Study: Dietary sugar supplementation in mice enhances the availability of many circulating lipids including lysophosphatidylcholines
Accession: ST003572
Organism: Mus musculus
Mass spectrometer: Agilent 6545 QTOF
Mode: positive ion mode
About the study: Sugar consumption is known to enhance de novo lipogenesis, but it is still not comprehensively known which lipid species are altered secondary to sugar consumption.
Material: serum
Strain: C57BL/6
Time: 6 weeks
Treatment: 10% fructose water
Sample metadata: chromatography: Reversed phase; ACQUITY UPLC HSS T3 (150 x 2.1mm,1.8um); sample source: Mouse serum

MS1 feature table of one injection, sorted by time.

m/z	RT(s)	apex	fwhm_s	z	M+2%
1672.6	39	2.4e2	3	-	-
880.8	39	3.9e2	9	-	-
412.9	40	3.2e2	5	-	-
1650.6	40	2.4e2	3	-	-
892.5	41	2.7e2	6	-	-
716.4	42	3.1e2	14	-	-
487.4	43	3.7e2	6	-	-
214.9	43	3.1e2	4	-	-
566.8	43	3.2e2	5	-	-
1342.7	46	2.8e2	9	-	-
529.4	46	3.8e2	17	-	-
760.5	48	3.6e2	3	-	-
880.8	50	3.0e2	6	-	-
804.5	53	4.1e2	24	-	-
1452.7	53	3.1e2	7	-	-
588.8	56	3.1e2	14	-	-
487.4	56	3.3e2	19	-	-
764.8	56	3.0e2	5	-	-
748.8	57	1.3e3	24	-	-
1254.7	58	3.7e2	6	-	-
390.9	59	3.9e2	22	-	-
412.9	59	3.7e2	10	-	-
716.4	59	3.6e2	15	-	-
880.8	60	3.0e2	5	-	-
848.5	65	3.1e2	14	-	-
1452.7	65	3.5e2	15	-	-
412.9	66	4.0e2	7	-	-
529.4	66	3.1e2	7	-	-
1254.7	68	2.8e2	5	-	-
880.8	69	3.2e2	5	-	-
1342.7	70	2.5e2	4	-	-
588.8	70	3.6e2	9	-	-
760.5	73	3.9e2	21	-	-
804.5	74	4.5e2	7	-	-
193.1	75	4.1e2	9	-	-
1158.3	76	3.5e2	3	-	-
768.5	76	1.4e3	3	1	-
322.1	76	6.3e2	3	-	-
362.8	76	4.8e2	4	-	-
243.2	77	1.1e3	4	-	-
